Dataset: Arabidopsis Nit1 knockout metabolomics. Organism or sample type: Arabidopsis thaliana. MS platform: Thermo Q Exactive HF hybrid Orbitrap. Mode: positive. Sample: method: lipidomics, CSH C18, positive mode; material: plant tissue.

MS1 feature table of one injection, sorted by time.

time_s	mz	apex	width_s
23	293.064	9.7e5	1
23	258.098	9.5e5	1
23	250.015	8.9e5	1
23	161.092	8.9e5	2
23	160.097	8.4e5	2
23	124.039	8.3e5	1
23	198.097	7.4e5	2
23	145.050	6.6e5	2
23	352.150	6.4e5	3
23	162.076	6.1e5	2
23	287.055	6.1e5	1
23	398.167	5.4e5	2
23	378.176	5.2e5	1
23	144.066	5.2e5	1
24	411.105	5.1e6	2
24	404.155	4.8e6	3
24	143.082	4.6e6	3
24	219.027	4.3e6	2
24	409.111	4.0e6	1
24	813.258	3.0e6	1
24	633.121	2.7e6	1
24	146.092	2.5e6	2
24	617.126	2.3e6	2
24	321.095	2.1e6	2
24	313.032	1.9e6	1
24	193.126	1.9e6	3
24	319.079	1.8e6	1
24	390.176	1.6e6	3
24	591.148	1.6e6	1
24	282.155	1.3e6	2
24	203.053	1.2e6	2
24	249.037	1.2e6	1
24	365.121	1.2e6	1
24	443.095	1.2e6	1
24	355.179	1.0e6	2
24	437.078	8.8e5	2
24	193.086	8.7e5	3
24	365.067	8.4e5	1
24	373.128	8.3e5	1
24	538.229	8.3e5	2
24	371.074	8.1e5	2
24	487.193	7.1e5	2
24	389.158	6.4e5	1
24	428.177	6.3e5	1
24	325.140	6.3e5	1
24	158.092	6.2e5	1
24	169.058	6.2e5	2
24	570.219	6.1e5	2
24	610.213	5.4e5	1
24	327.048	5.2e5	1
24	193.050	5.0e5	1
24	631.143	5.3e6	2
24	558.282	4.7e6	2
24	393.135	3.4e6	2
24	240.866	3.0e6	1
24	808.303	2.9e6	2
24	303.084	2.8e6	2
24	256.002	2.4e6	2
24	372.927	2.4e6	1
24	535.181	2.3e6	2
24	373.080	2.3e6	1
24	254.161	2.2e6	2
24	178.126	2.0e6	2
24	362.064	1.9e6	2
24	291.084	1.8e6	2
24	273.974	1.7e6	1
24	364.083	1.3e6	1
24	341.818	1.2e6	1
24	305.100	1.1e6	4
24	338.064	1.1e6	1
24	799.222	1.0e6	1
24	261.156	1.0e6	2
24	540.244	9.3e5	2
24	150.095	8.8e5	2
24	554.991	7.5e5	2
24	561.175	7.4e5	1
24	480.127	7.3e5	1
24	150.007	6.8e5	3
24	379.119	6.7e5	1
24	377.075	6.3e5	1
24	351.088	5.8e5	1
24	508.122	5.6e5	1
24	121.065	5.3e5	2
24	473.879	5.1e5	2
24	317.115	5.1e6	3
24	206.886	4.1e6	1
24	223.876	3.7e6	1
24	274.873	3.3e6	1
24	538.133	2.5e6	1
24	307.838	2.5e6	1
24	222.988	2.2e6	1
24	307.177	2.0e6	3
24	145.145	2.0e6	2
24	122.925	2.0e6	1
24	355.937	1.9e6	1
24	230.098	1.9e6	1
24	141.913	1.4e6	1
24	379.043	1.4e6	3
24	150.078	9.4e5	2
24	208.973	9.0e5	1
24	291.182	8.2e5	2
24	241.155	8.1e5	2
24	559.159	7.7e5	3
24	416.999	7.2e5	1
24	159.124	6.2e5	2
24	208.014	5.4e5	1
24	265.112	5.1e5	2
24	393.059	5.0e5	1
25	252.046	5.1e6	2
25	132.126	2.4e6	2
25	132.102	2.2e6	3
25	188.176	1.6e6	2
25	202.030	1.4e6	1
25	151.035	1.3e6	3
25	130.098	1.1e6	1
25	156.042	9.4e5	2
25	213.075	8.5e5	2
25	236.905	8.2e5	1
25	509.119	7.1e5	1
25	310.165	5.8e5	1
25	299.053	5.7e5	3
25	166.086	4.7e6	4
25	233.079	2.5e6	2
25	139.050	2.1e6	2
25	148.114	2.0e6	2
25	189.052	1.9e6	2
25	170.004	1.7e6	2
25	198.035	1.7e6	2
25	133.061	1.2e6	3
25	147.047	1.1e6	4
25	233.132	1.0e6	2
25	121.040	1.0e6	2
25	164.074	8.8e5	3
25	258.074	8.4e5	3
25	168.045	7.7e5	2
25	189.160	6.9e5	2
25	170.066	6.2e5	3
25	129.037	3.2e6	2
25	195.123	2.5e6	2
25	220.118	1.8e6	3
25	191.121	1.7e6	2
25	132.048	1.3e6	2
25	205.097	1.2e6	6
25	239.149	9.7e5	2
25	136.062	7.9e5	2
25	147.063	7.4e5	2
26	200.074	1.3e6	2
26	229.038	7.6e5	2
26	277.032	7.4e5	2
26	275.043	6.7e5	3
26	173.058	6.9e5	2
26	323.053	5.6e5	3
27	259.048	4.3e6	2
27	369.118	4.0e6	2
27	392.074	3.9e6	2
27	358.113	2.2e6	3
27	427.173	1.6e6	2
27	564.221	1.5e6	2
27	387.142	1.1e6	1
27	406.244	1.1e6	2
27	162.055	1.1e6	5
27	344.053	1.0e6	2
27	180.069	9.6e5	2
27	389.158	9.4e5	1
27	303.134	8.5e5	2
27	237.112	8.0e5	2
27	437.121	7.9e5	1
27	423.142	7.1e5	2
27	135.117	7.0e5	2
27	241.084	6.8e5	2
27	226.066	6.1e5	1
27	161.133	6.0e5	2
27	151.075	5.9e5	1
27	397.126	5.6e5	1
27	407.147	5.4e5	2
27	617.261	5.4e5	1
27	359.170	5.1e5	1
27	351.155	5.1e5	1
27	165.127	4.9e5	1
27	808.303	5.1e6	2
27	191.143	4.7e6	2
27	575.176	4.5e6	2
27	335.160	4.2e6	2
27	221.092	3.9e6	2
27	239.091	3.8e6	2
27	209.154	3.7e6	2
27	371.207	3.4e6	2
27	387.202	3.2e6	2
27	404.192	3.1e6	2
27	561.305	2.9e6	1
27	409.183	2.8e6	2
27	146.060	2.8e6	2
27	225.149	2.8e6	2
27	406.208	2.6e6	2
27	133.101	2.6e6	2
27	535.181	2.5e6	2
27	229.155	2.4e6	2
27	538.133	2.0e6	2
27	373.116	2.0e6	1
27	174.095	2.0e6	2
27	257.102	1.9e6	2
27	432.259	1.7e6	2
27	362.254	1.6e6	2
27	595.250	1.6e6	1
27	137.096	1.5e6	1
27	189.127	1.5e6	2
27	218.121	1.4e6	2
27	182.081	1.4e6	2
27	439.136	1.4e6	2
27	427.137	1.3e6	1
27	526.265	1.2e6	2
27	503.322	1.2e6	1
27	369.191	1.1e6	2
27	323.258	1.1e6	1
27	416.264	1.1e6	2
27	610.213	1.1e6	2
27	305.150	1.1e6	2
27	365.171	1.1e6	1
27	321.145	1.1e6	2
27	380.192	1.0e6	2
27	302.124	9.4e5	2
27	349.126	9.2e5	2
27	149.096	9.0e5	3
27	147.044	8.9e5	1
27	573.269	8.9e5	1
27	164.071	8.9e5	1
27	183.102	8.8e5	2
27	180.102	8.5e5	2
27	147.055	8.0e5	1
27	163.112	7.6e5	3
27	213.090	7.4e5	1
27	557.273	7.3e5	2
27	799.222	7.3e5	1
27	338.124	6.9e5	2
27	371.147	6.9e5	2
27	545.331	6.9e5	2
27	401.122	6.7e5	2
27	307.263	6.5e5	2
27	366.213	6.1e5	1
27	305.248	6.1e5	1
27	393.189	5.9e5	2
27	418.207	5.7e5	2
27	538.359	5.7e5	1
27	443.168	5.5e5	3
27	170.118	5.5e5	2
27	144.175	5.3e5	2
27	227.128	5.0e5	1
27	176.071	4.9e5	2
27	133.076	2.4e6	2
27	240.082	2.0e6	2
27	172.133	1.5e6	2
27	543.314	1.3e6	2
27	195.062	1.2e6	2
27	235.181	1.2e6	2
27	813.259	1.0e6	2
27	166.016	8.1e5	2
27	191.110	8.0e5	2
27	201.142	6.1e5	2
27	191.082	6.0e5	3
27	631.277	5.6e5	3
28	336.108	4.8e6	2
28	215.991	4.8e6	2
28	353.135	1.4e6	2
28	167.107	9.4e5	3
28	247.154	8.6e5	2
28	182.027	7.7e5	2
28	285.110	7.1e5	2
28	138.128	6.9e5	2
28	264.181	6.4e5	2
28	185.117	5.7e5	2
28	217.988	5.2e5	2
28	374.064	5.1e6	2
28	179.035	4.4e6	2
28	258.134	2.5e6	2
28	381.166	2.2e6	2
28	247.184	1.6e6	2
28	279.063	1.3e6	2
28	286.165	1.1e6	2
28	200.018	1.1e6	1
28	144.048	9.3e5	2
28	289.231	8.4e5	2
28	198.149	8.1e5	3
29	212.165	2.6e6	2
29	230.175	1.9e6	2
29	251.186	1.8e6	2
29	236.113	1.3e6	2
29	149.117	1.2e6	2
29	212.092	1.1e6	2
29	268.131	6.8e5	1
29	275.233	5.4e5	1
29	277.084	5.2e5	2
29	237.109	3.8e6	2
29	242.175	3.3e6	2
29	128.053	2.5e6	2
29	200.165	1.8e6	2
29	239.128	1.6e6	2
29	179.107	1.4e6	2
29	217.107	1.3e6	2
29	230.007	9.9e5	2
29	423.203	9.7e5	2
29	284.186	9.2e5	2
29	193.050	8.2e5	2
29	235.073	7.0e5	2
29	152.071	6.7e5	2
29	144.982	6.6e5	9
29	133.068	5.5e5	2
29	447.176	5.5e5	1
29	420.223	5.0e5	2
29	545.309	4.9e5	1
29	216.196	4.8e6	1
29	209.201	3.7e6	2
30	183.078	1.1e6	2
30	236.132	1.1e6	2
30	168.102	8.7e5	2
30	181.122	8.3e5	4
30	309.227	6.8e5	2
30	261.254	6.2e5	2
30	289.249	4.2e6	2
30	163.133	2.9e6	4
30	141.001	2.4e6	3
30	282.147	2.4e6	2
30	207.159	2.2e6	2
30	266.173	1.8e6	2
30	280.227	5.5e5	1
30	224.186	5.2e5	2
30	211.133	5.1e5	3
31	251.125	1.3e6	3
31	214.180	9.9e5	3
31	227.128	9.9e5	2
31	154.123	6.8e5	2
31	298.178	5.6e5	2
31	149.024	2.7e6	2
31	230.212	2.6e6	2
32	265.141	3.1e6	2
32	158.097	2.4e6	2
32	225.196	2.0e6	2
32	156.084	7.0e5	1
32	307.188	6.7e5	2
32	258.039	6.3e5	2
32	242.065	5.7e5	1
32	665.406	6.5e5	3
33	149.024	2.7e6	5
33	256.170	1.8e6	2
33	211.170	1.1e6	3
33	266.152	3.2e6	3
33	292.264	2.0e6	2
33	193.159	1.0e6	4
33	175.148	5.9e5	3
33	215.052	5.2e5	2
34	250.178	4.3e6	3
34	173.165	2.7e6	2
34	187.126	1.4e6	2
34	322.238	5.9e5	2
34	163.075	5.4e5	3
35	256.080	3.4e6	2
35	272.054	2.5e6	2
35	321.203	2.4e6	2
35	170.100	1.6e6	2
35	340.248	9.6e5	3
35	281.152	8.5e5	2
35	278.136	6.8e5	2
35	335.219	5.6e5	2
35	291.196	1.0e6	2
35	244.191	5.6e5	2
35	305.211	5.4e5	3
35	279.094	2.9e6	2
35	272.222	1.1e6	3
35	237.069	6.3e5	1
36	181.122	1.2e6	2
37	192.139	1.1e6	2
37	229.069	8.5e5	2
37	191.164	5.2e5	2
37	130.159	2.7e6	2
37	343.296	2.1e6	1
38	361.178	9.2e5	2
38	323.222	7.2e5	2
38	248.114	6.9e5	2
38	160.076	6.6e5	3
39	225.196	3.5e6	2
39	275.201	2.5e6	2
39	368.280	2.4e6	3
39	345.204	1.1e6	2
39	257.190	9.9e5	2
39	329.005	9.2e5	2
39	327.008	8.6e5	2
39	305.211	6.2e5	2
39	158.154	6.0e5	2
39	1049.827	4.6e6	2
39	1048.826	2.2e6	2
40	1052.830	1.2e6	2
40	1052.580	6.2e5	2
40	1053.330	6.1e5	2
41	130.159	2.8e6	3
41	271.169	1.5e6	2
41	271.144	9.2e5	2
41	453.168	7.0e5	2
41	437.194	6.2e5	2
41	502.317	5.1e5	2
41	261.181	5.0e5	1
42	172.170	6.1e5	2
